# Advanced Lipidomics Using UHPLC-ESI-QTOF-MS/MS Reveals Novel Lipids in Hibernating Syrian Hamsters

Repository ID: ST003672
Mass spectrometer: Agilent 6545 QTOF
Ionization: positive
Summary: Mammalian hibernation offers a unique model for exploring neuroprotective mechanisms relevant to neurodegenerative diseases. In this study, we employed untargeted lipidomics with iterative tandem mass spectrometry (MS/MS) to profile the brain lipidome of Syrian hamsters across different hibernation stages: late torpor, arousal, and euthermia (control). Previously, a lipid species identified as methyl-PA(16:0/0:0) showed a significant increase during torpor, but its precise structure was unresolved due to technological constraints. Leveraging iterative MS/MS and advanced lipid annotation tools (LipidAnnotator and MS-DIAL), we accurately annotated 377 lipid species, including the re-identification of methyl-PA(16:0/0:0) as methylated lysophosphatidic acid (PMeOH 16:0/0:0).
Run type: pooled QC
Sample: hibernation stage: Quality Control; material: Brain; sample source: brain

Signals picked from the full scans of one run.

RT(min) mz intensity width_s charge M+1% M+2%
4.05 552.403 8.2e2 5 - - -
4.07 314.305 2.1e3 5 - - -
4.08 320.294 8.5e2 5 - - -
4.10 455.335 3.9e3 5 1 28 -
4.10 385.379 2.7e3 88 - - -
4.10 456.405 1.9e3 6 1 49 -
4.10 433.352 7.7e2 4 - - -
4.12 450.378 2.0e3 5 1 32 -
4.12 415.342 1.6e3 5 1 40 -
4.12 659.482 1.0e3 14 - - -
4.12 339.288 8.4e2 5 - - -
4.12 491.404 8.1e2 5 - - -
4.13 354.337 2.1e3 5 - - -
4.13 412.389 1.8e3 5 - - -
4.15 394.352 4.3e3 130 1 25 -
4.15 578.041 2.6e3 5 3 99 -
4.15 866.555 1.9e3 4 2 98 -
4.15 284.295 1.6e3 7 - - -
4.15 637.471 8.9e2 24 - - -
4.17 363.287 7.6e3 4 - - -
4.17 371.163 8.9e2 149 - - -
4.18 401.344 1.5e3 8 - - -
4.18 615.456 1.0e3 24 2 55 -
4.18 524.450 8.5e2 28 - - -
4.20 341.304 4.4e3 5 - - -
4.20 340.393 3.3e3 71 - - -
4.20 830.518 8.1e2 50 1 41 -
4.22 739.605 8.3e3 4 1 52 -
4.22 397.271 5.8e3 5 1 26 -
4.22 359.316 4.5e3 5 - - -
4.22 783.663 3.5e3 6 - - -
4.22 519.380 1.0e3 24 - - -
4.23 552.402 4.5e3 5 1 34 -
4.23 526.431 4.3e3 288 - - -
4.23 365.302 4.0e3 4 1 24 -
4.23 190.942 2.3e3 156 - - -
4.23 382.440 1.9e3 42 1 38 -
4.23 148.954 1.1e3 148 - - -
4.23 327.381 8.4e2 261 - - -
4.25 369.384 3.8e3 95 1 28 -
4.25 525.426 2.4e3 5 - - -
4.25 571.431 1.1e3 20 - - -
4.25 310.310 1.1e3 4 - - -
4.25 1124.823 9.3e2 16 - - -
4.25 436.396 7.6e2 36 - - -
4.27 512.478 1.3e3 4 - - -
4.27 312.362 1.2e3 105 - - -
4.28 152.107 8.7e2 45 - - -
4.30 455.384 5.8e3 4 - - -
4.30 578.418 2.9e3 5 1 35 -
4.30 510.354 2.2e3 5 1 28 -
4.30 372.346 1.7e3 9 - - -
4.30 573.410 1.5e3 7 1 36 -
4.30 182.165 1.1e3 102 - - -
4.30 196.181 1.0e3 30 - - -
4.30 341.397 1.0e3 47 - - -
4.30 336.311 9.2e2 28 - - -
4.30 1080.797 8.4e2 15 1 71 -
4.32 397.271 8.4e3 8 1 24 9
4.32 439.342 7.7e3 4 1 25 -
4.32 395.305 3.3e3 8 1 24 -
4.32 360.290 2.7e3 4 - - -
4.32 784.666 2.7e3 8 - - -
4.32 314.305 2.2e3 5 - - -
4.32 397.332 1.5e3 5 - - -
4.32 437.352 1.0e3 10 - - -
4.32 351.328 1.0e3 7 - - -
4.32 821.516 9.9e2 8 - - -
4.32 228.178 8.8e2 151 - - -
4.32 532.384 8.3e2 6 - - -
4.32 109.102 7.9e2 8 - - -
4.32 410.324 7.8e2 11 - - -
4.32 285.279 7.8e2 4 - - -
4.33 128.954 6.9e3 207 - - -
4.33 747.592 6.7e3 5 1 53 -
4.33 805.539 6.0e3 6 1 61 20
4.33 267.269 3.0e3 5 1 18 -
4.33 463.302 2.9e3 5 1 28 -
4.33 457.284 2.5e3 6 1 32 -
4.33 279.159 2.1e3 6 - - -
4.33 742.636 1.9e3 4 - - -
4.33 429.287 1.9e3 7 - - -
4.33 746.593 1.7e3 3 - - -
4.33 769.573 1.5e3 5 - - -
4.33 539.286 1.5e3 5 - - -
4.33 268.999 1.4e3 7 - - -
4.33 140.068 1.3e3 5 - - -
4.33 782.666 1.2e3 8 - - -
4.33 104.992 1.2e3 95 - - -
4.33 529.231 1.1e3 5 - - -
4.33 113.133 9.6e2 6 - - -
4.33 653.223 9.6e2 5 1 41 -
4.33 292.960 9.0e2 5 - - -
4.33 1036.771 8.5e2 17 1 55 -
4.33 521.258 7.6e2 4 - - -
4.33 246.928 7.4e2 15 - - -
4.35 106.966 2.0e3 95 - - -
4.35 485.282 9.0e2 5 - - -
4.35 558.352 8.7e2 5 - - -
4.35 545.305 8.2e2 4 - - -
4.37 783.663 5.7e3 8 - - -
4.37 536.371 3.7e3 7 1 30 -
4.37 423.338 2.6e3 9 - - -
4.37 483.409 2.1e3 229 - - -
4.37 358.368 1.1e3 64 - - -
4.37 112.112 1.1e3 140 - - -
4.37 992.744 9.5e2 15 1 63 -
4.38 367.335 3.0e3 5 - - -
4.38 481.399 2.7e3 4 - - -
4.38 385.345 1.2e3 8 - - -
4.40 401.384 1.7e3 5 - - -
4.40 311.306 1.6e3 5 - - -
4.40 363.310 1.1e3 53 - - -
4.40 415.274 7.8e2 8 - - -
4.40 856.534 7.6e2 17 - - -
4.42 429.369 5.6e3 6 - - -
4.42 393.296 3.2e3 6 - - -
4.42 407.313 2.4e3 4 1 36 -
4.42 461.399 2.4e3 4 - - -
4.42 259.190 1.4e3 9 - - -
4.42 129.055 1.1e3 11 - - -
4.42 832.529 1.0e3 17 - - -
4.42 814.523 1.0e3 41 - - -
4.42 948.719 9.9e2 19 1 56 -
4.42 388.341 9.1e2 14 - - -
4.42 101.060 8.3e2 52 - - -
4.42 111.044 8.1e2 26 - - -
4.45 401.342 7.2e3 5 - - -
4.45 904.692 1.1e3 18 1 43 -
4.45 230.957 1.1e3 159 - - -
4.45 601.474 9.8e2 84 - - -
4.45 463.316 8.4e2 167 1 43 -
4.47 923.571 2.3e3 4 2 93 -
4.47 616.052 1.6e3 5 3 144 -
4.47 824.523 1.5e3 30 - - -
4.48 573.411 1.4e3 4 - - -
4.48 860.666 8.8e2 39 1 63 -
4.50 357.147 7.6e2 72 - - -
4.52 521.430 1.4e3 5 1 53 -
4.52 497.425 1.2e3 117 1 41 -
4.52 764.541 1.1e3 9 1 45 -
4.52 822.527 9.9e2 29 - - -
4.52 838.523 9.6e2 42 - - -
4.53 223.116 3.2e3 173 - - -
4.53 413.266 1.8e3 26 - - -
4.55 472.410 2.2e3 6 1 34 -
4.55 816.640 1.1e3 22 1 52 -
4.57 672.768 1.5e3 4 - - -
4.57 1064.033 1.1e3 5 2 132 -
4.57 370.432 1.1e3 53 - - -
4.57 657.233 9.7e2 5 - - -
4.57 1097.509 9.2e2 4 - - -
4.57 1086.018 8.5e2 5 2 104 -
4.58 748.547 1.5e3 7 1 39 -
4.60 603.451 4.2e3 5 1 31 -
4.60 531.371 2.1e3 4 1 47 -
4.60 473.318 1.1e3 4 - - -
4.62 567.380 1.4e3 4 - - -
4.62 494.360 1.2e3 6 - - -
4.62 545.399 1.1e3 5 - - -
4.62 772.613 1.1e3 36 1 57 -
4.62 415.336 1.0e3 4 - - -
4.65 547.365 1.2e3 5 - - -
4.65 816.538 1.0e3 12 - - -
4.67 728.587 1.3e3 35 1 48 -
4.67 786.525 7.4e2 18 - - -
4.68 629.467 1.8e3 4 1 56 -
4.70 491.384 1.0e3 16 - - -
4.72 790.558 2.4e3 11 1 42 -
4.72 684.561 1.4e3 27 1 38 -
4.73 934.639 2.1e3 4 1 81 -
4.73 975.666 1.9e3 4 1 70 -
4.73 581.452 1.7e3 5 1 38 -
4.73 798.528 9.8e2 33 1 55 -
4.73 939.595 8.0e2 4 - - -
4.75 369.428 7.2e3 54 - - -
4.77 822.562 2.9e3 10 1 46 -
4.77 774.563 2.0e3 12 1 50 -
4.77 825.524 8.3e2 28 1 65 -
4.78 640.536 1.5e3 14 1 45 -
4.78 838.553 1.2e3 14 1 58 -
4.78 885.547 1.1e3 5 - - -
4.78 356.353 9.4e2 4 - - -
4.80 478.372 1.1e3 49 1 42 -
4.82 820.543 9.7e2 10 - - -
4.82 796.513 8.9e2 16 1 38 -
4.83 399.350 1.2e3 55 - - -
4.83 440.421 1.1e3 5 - - -
4.85 596.509 1.5e3 14 1 40 -
4.85 772.547 1.1e3 14 1 45 -
4.85 849.582 1.1e3 15 1 37 -
4.85 382.368 9.6e2 5 - - -
4.85 864.574 8.4e2 14 1 52 -
4.87 798.562 4.1e3 7 1 49 28
4.87 814.557 2.7e3 6 1 44 27
4.87 762.506 2.2e3 10 1 62 -
4.87 780.549 8.8e2 9 - - -
4.88 710.444 9.0e2 4 3 137 -
4.88 1065.160 7.5e2 4 2 109 -
4.90 834.527 2.2e3 23 1 54 -
4.90 126.111 1.9e3 221 - - -
4.90 796.547 1.6e3 6 1 50 -
4.90 778.501 1.1e3 13 1 47 -
4.92 419.315 3.9e3 48 - - -
4.92 848.578 1.7e3 16 - - -
4.93 552.483 1.4e3 18 - - -
4.93 940.469 1.0e3 8 2 101 -
4.93 951.459 8.4e2 8 2 107 -
4.93 822.527 8.0e2 16 1 67 -
4.95 477.368 3.0e3 52 - - -
4.95 110.096 2.8e3 240 - - -
4.95 824.578 2.0e3 8 1 54 24
4.95 788.522 2.0e3 16 1 71 -
4.95 849.506 1.9e3 5 1 76 -
4.95 580.433 1.6e3 4 - - -
4.95 738.506 1.6e3 5 - - -
4.95 831.494 1.5e3 4 - - -
4.95 840.572 1.3e3 8 1 48 -
4.95 553.488 8.8e2 35 - - -
4.95 1129.534 7.9e2 4 - - -
4.97 819.593 8.5e2 28 1 54 -
4.98 1086.047 3.6e3 5 2 103 -
4.98 1108.028 3.0e3 5 2 125 -
4.98 396.395 2.5e3 5 - - -
4.98 1097.038 2.2e3 5 2 104 -
4.98 1119.021 2.1e3 5 2 120 -
4.98 1130.012 2.1e3 6 2 101 -
4.98 1141.001 1.7e3 7 2 104 -
4.98 804.516 1.1e3 43 - - -
5.00 606.449 1.1e3 5 - - -
5.00 521.430 1.1e3 6 1 51 -
5.00 131.162 8.7e2 53 - - -
5.03 802.595 2.4e3 7 1 54 22
5.03 508.457 1.9e3 40 1 31 -
5.03 441.297 8.0e2 54 - - -
5.05 1065.041 7.1e3 6 2 113 -
5.05 1087.025 6.0e3 5 2 107 -
5.05 657.235 5.4e3 9 1 27 8
5.05 1098.015 4.6e3 5 2 96 -
5.05 1109.507 4.1e3 5 2 68 -
5.05 1076.032 4.1e3 6 2 121 -
5.05 764.522 3.0e3 6 - - -
5.05 1119.999 2.6e3 5 2 129 -
5.05 571.397 1.9e3 4 1 25 -
5.05 1494.825 1.4e3 5 1 63 36
5.05 1130.989 1.1e3 4 2 101 -
5.05 1213.968 1.0e3 5 2 94 -
5.05 1472.845 9.6e2 5 1 66 -
5.05 654.576 8.0e2 8 - - -
5.08 520.484 3.4e3 5 1 31 -
5.08 298.347 1.2e3 91 - - -
5.08 420.319 1.1e3 52 - - -
5.08 462.431 1.1e3 8 - - -
5.08 456.285 1.1e3 92 - - -
5.08 638.582 9.5e2 7 - - -
5.10 409.328 7.5e3 4 1 24 -
5.10 481.399 1.7e3 5 - - -
5.10 425.304 1.7e3 6 - - -
5.10 387.347 1.0e3 5 - - -
5.10 529.422 9.2e2 43 - - -
5.10 404.373 7.9e2 5 - - -
5.12 423.346 3.6e3 5 - - -
5.12 464.430 1.7e3 43 1 33 -
5.13 760.550 7.6e2 10 - - -
5.15 226.134 1.0e3 56 - - -
5.15 492.416 8.8e2 6 - - -
5.17 746.512 1.7e3 13 1 50 -
5.17 435.344 9.4e2 10 - - -
5.17 558.424 8.0e2 58 - - -
5.18 780.517 1.3e3 19 - - -
5.20 241.003 1.6e3 186 - - -
5.20 420.404 1.2e3 37 - - -
5.20 828.516 7.6e2 32 - - -
5.22 818.589 1.6e3 17 - - -
5.22 521.431 1.4e3 7 1 54 -
5.22 488.394 1.4e3 37 - - -
5.22 463.378 7.7e2 7 - - -
5.23 170.154 5.2e3 267 - - -
5.23 532.483 2.6e3 6 1 31 -
5.23 461.430 1.0e3 43 - - -
5.23 575.398 8.5e2 4 - - -
5.25 772.528 2.4e3 16 1 55 -
5.25 445.371 1.9e3 6 - - -
5.27 722.510 1.8e3 48 1 49 -
5.28 239.149 3.1e3 383 - - -
5.28 276.144 1.7e3 346 - - -
5.30 802.595 2.1e3 10 1 50 -
5.30 902.493 1.6e3 12 1 59 24
5.32 880.512 5.8e3 11 1 61 -
5.33 924.476 9.6e2 13 1 60 -
5.35 198.185 1.7e3 218 - - -
5.37 748.527 4.2e3 6 1 46 14
5.37 774.563 3.1e3 11 1 63 -
5.37 508.482 1.8e3 6 1 41 -
5.37 951.490 1.2e3 5 2 80 -
5.37 163.968 1.1e3 119 - - -
5.37 647.502 1.0e3 12 - - -
5.38 520.484 2.2e3 5 1 35 -
5.38 568.457 1.9e3 6 1 49 -
5.38 962.480 1.3e3 7 2 115 -
5.38 973.471 1.2e3 6 2 105 -
5.38 940.498 9.1e2 5 2 128 -
5.40 984.460 1.1e3 8 2 113 -
5.40 152.107 8.2e2 37 - - -
5.42 760.550 1.2e3 12 1 56 -
5.43 631.482 3.5e3 5 1 52 -
5.43 919.493 2.8e3 10 2 73 -
5.43 1566.847 1.5e3 7 1 98 45
5.43 1004.458 8.1e2 4 1 49 -
5.43 366.139 7.9e2 7 - - -
5.43 769.501 7.8e2 4 - - -
5.45 476.446 2.5e3 6 1 43 -
5.45 597.488 1.7e3 6 1 60 -
5.45 1544.865 1.6e3 6 1 78 -
5.45 595.411 8.5e2 5 - - -
5.45 786.524 7.7e2 5 - - -
5.47 856.512 1.8e3 14 1 49 -
5.48 814.558 1.5e3 7 1 49 -
5.48 711.494 1.4e3 6 - - -
5.48 621.427 9.8e2 4 - - -
5.50 657.498 4.3e3 6 1 54 -
5.50 836.541 8.3e2 10 1 67 -
5.50 699.246 7.6e2 5 - - -
5.52 1057.431 2.0e3 9 2 93 -
5.52 292.103 1.6e3 6 - - -
5.52 274.092 1.4e3 7 - - -
5.52 765.526 1.3e3 26 - - -
5.52 744.553 1.1e3 9 1 56 -
5.52 949.461 7.6e2 5 2 92 -
5.53 1181.751 8.3e3 6 1 69 26
5.53 1203.733 6.8e3 6 1 68 29
5.53 963.457 6.5e3 7 2 99 -
5.53 974.449 3.1e3 7 2 108 -
5.53 930.484 2.8e3 11 2 84 -
5.53 728.603 2.3e3 6 1 41 -
5.53 395.305 1.9e3 14 1 31 -
5.53 423.337 1.7e3 13 - - -
5.53 409.321 1.6e3 15 - - -
5.53 865.549 1.4e3 4 - - -
5.53 850.595 1.4e3 11 1 53 30
5.53 429.290 1.3e3 16 - - -
5.53 1384.830 1.1e3 5 1 72 -
5.53 1163.740 1.0e3 5 1 66 -
5.53 921.481 9.3e2 5 1 53 -
5.53 1546.875 8.1e2 10 1 66 -
5.53 971.443 8.1e2 7 2 78 -
5.53 890.657 7.7e2 15 - - -
5.53 454.156 7.7e2 5 - - -
5.53 1023.441 7.6e2 8 2 87 -
5.53 726.543 7.5e2 8 1 66 -
5.55 443.305 1.6e3 14 1 25 -
5.55 1046.439 1.6e3 7 2 98 -
5.55 985.942 7.6e2 5 - - -
5.57 448.350 1.2e3 45 - - -
5.57 469.329 8.0e2 43 - - -
5.58 700.572 2.3e3 6 1 49 -
5.58 742.582 1.1e3 5 1 49 -
5.58 824.542 1.1e3 9 - - -
5.58 114.110 9.0e2 104 - - -
5.58 780.522 8.6e2 13 1 52 -
5.58 724.570 7.5e2 6 1 69 -
5.60 509.431 3.2e3 7 1 37 -
5.60 506.401 1.8e3 47 - - -
5.60 722.552 9.2e2 5 - - -
5.60 254.138 8.6e2 107 - - -
5.60 808.545 7.7e2 20 1 75 -
5.62 790.538 4.1e3 11 1 44 -
5.62 748.527 2.8e3 12 1 49 -
5.62 798.563 1.5e3 7 1 72 -
5.62 830.530 1.1e3 10 1 39 -
5.62 400.350 8.2e2 23 - - -
5.63 842.589 1.4e3 7 1 60 -
5.63 840.572 9.1e2 8 1 45 -
5.65 505.397 4.9e3 50 - - -
5.65 826.594 2.2e3 6 1 56 -
5.65 795.517 8.8e2 4 - - -
5.65 817.498 7.8e2 5 1 63 -
5.67 623.503 1.7e3 7 1 53 -
5.67 508.483 1.6e3 5 - - -
5.67 812.542 1.3e3 6 1 59 -
5.67 202.217 7.6e2 201 - - -
5.68 130.159 5.5e3 359 - - -
5.68 806.533 2.7e3 11 1 52 -
5.68 1494.825 1.2e3 5 1 75 -
5.70 1472.845 9.1e2 6 1 76 -
5.72 782.532 2.0e3 19 - - -
5.72 476.446 1.9e3 5 1 46 -
5.73 824.577 1.8e3 7 1 45 -
5.75 447.347 3.4e3 47 - - -
5.75 427.381 1.3e3 8 - - -
5.77 726.588 4.1e3 5 1 47 19
5.77 766.537 3.9e3 7 1 62 21
5.77 485.432 2.5e3 6 1 32 -
5.77 708.578 9.3e2 5 1 48 -
5.77 1133.536 8.3e2 6 - - -
5.77 468.453 8.0e2 7 - - -
5.78 748.569 2.1e3 5 1 48 -
5.78 804.610 1.4e3 6 1 50 -
5.78 850.508 9.4e2 7 1 69 -
5.80 726.543 1.3e3 8 1 50 -
